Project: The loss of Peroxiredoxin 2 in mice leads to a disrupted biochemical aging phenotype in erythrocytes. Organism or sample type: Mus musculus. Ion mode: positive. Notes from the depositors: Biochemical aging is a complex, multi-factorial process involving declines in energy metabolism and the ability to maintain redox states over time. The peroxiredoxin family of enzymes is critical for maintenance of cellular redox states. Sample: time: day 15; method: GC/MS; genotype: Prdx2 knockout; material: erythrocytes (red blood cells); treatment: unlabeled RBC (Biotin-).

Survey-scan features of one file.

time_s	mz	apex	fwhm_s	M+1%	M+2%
405	229.2	6.9e4	1	-	-
405	77.0	2.3e5	5	-	-
405	205.8	1.8e5	2	-	-
405	279.3	1.5e5	2	-	-
405	296.2	1.5e5	1	-	-
405	151.2	1.5e5	1	-	-
405	225.1	1.5e5	1	-	-
405	283.1	1.4e5	1	19	-
405	280.5	1.2e5	1	-	-
405	71.4	1.0e5	2	-	-
405	146.0	9.8e4	1	-	-
405	204.4	9.1e4	2	-	-
405	132.9	9.0e4	2	-	-
405	186.2	8.8e4	1	-	-
405	411.2	8.6e4	1	-	-
405	58.1	7.1e4	3	-	-
406	191.0	1.8e5	3	-	-
406	410.2	1.6e5	2	-	-
406	282.2	1.5e5	1	-	-
406	168.2	1.5e5	2	-	-
406	221.2	1.4e5	1	-	-
406	249.2	1.0e5	2	-	-
406	69.9	9.8e4	1	-	-
406	59.1	9.1e4	4	-	-
406	326.3	7.2e4	2	-	-
406	131.1	7.1e4	2	-	-
406	145.0	6.9e4	1	-	-
406	412.1	6.7e4	2	-	-
406	279.0	1.5e5	2	-	-
406	167.8	9.1e4	1	-	-
406	234.1	6.6e4	2	-	-
406	220.8	7.0e4	3	-	-
407	209.1	2.9e5	3	-	-
407	72.2	2.6e5	3	-	-
407	281.2	2.5e5	3	18	-
407	211.2	1.2e5	1	-	-
407	205.1	1.1e5	3	-	-
407	300.1	1.1e5	1	-	-
407	248.1	1.0e5	1	-	-
407	210.2	9.8e4	1	-	-
407	298.2	8.7e4	2	-	-
407	193.1	8.0e4	3	-	-
407	301.1	8.0e4	2	-	-
407	96.0	6.9e4	4	-	-
407	100.0	1.3e5	3	-	-
407	298.7	1.2e5	2	-	-
407	143.9	1.1e5	1	-	-
407	297.1	1.0e5	2	-	-
407	265.1	9.3e4	2	-	-
407	192.2	9.0e4	3	-	-
407	280.4	8.1e4	1	-	-
407	116.1	7.8e4	2	-	-
410	86.2	2.4e5	1	-	-
410	146.5	8.1e4	3	-	-
410	120.1	7.4e4	2	-	-
410	131.1	6.3e4	1	-	-
411	245.2	1.1e5	1	-	-
412	69.2	8.2e4	1	-	-
413	281.1	9.9e4	8	-	-
413	221.1	9.0e4	1	-	-
413	267.0	6.9e4	2	-	-
413	66.4	6.5e4	2	-	-
415	217.2	2.4e5	2	-	-
415	117.0	1.6e5	1	-	-
415	306.2	1.3e5	1	-	-
415	221.2	9.6e4	2	-	-
415	172.3	8.9e4	2	-	-
415	130.0	8.1e4	2	-	-
415	200.3	6.4e4	2	-	-
415	133.1	2.5e5	2	17	18
415	148.1	2.3e5	1	-	-
415	202.3	1.8e5	1	-	-
415	189.2	1.8e5	1	-	-
415	116.1	1.7e5	1	-	-
415	131.0	1.7e5	2	-	-
415	101.1	1.5e5	1	-	-
415	132.2	1.5e5	1	-	-
415	190.2	1.3e5	2	-	-
415	115.0	1.3e5	1	-	-
415	279.2	1.1e5	1	-	-
415	71.4	1.1e5	2	-	-
415	149.1	1.0e5	2	-	-
415	102.2	9.2e4	1	-	-
415	201.2	8.7e4	1	-	-
415	173.9	8.1e4	1	-	-
415	103.1	7.8e4	1	-	-
415	86.1	7.0e4	3	-	-
415	59.1	2.7e5	2	-	-
415	278.3	1.8e5	2	-	-
415	114.0	1.5e5	1	-	-
415	239.2	1.5e5	1	-	-
415	70.1	1.2e5	1	-	-
415	58.1	1.2e5	2	-	-
415	146.1	1.1e5	2	-	-
415	76.1	1.1e5	4	-	-
415	118.0	7.9e4	1	-	-
415	84.1	7.8e4	2	-	-
415	98.2	7.7e4	1	-	-
415	61.1	7.0e4	2	-	-
415	57.2	6.9e4	2	-	-
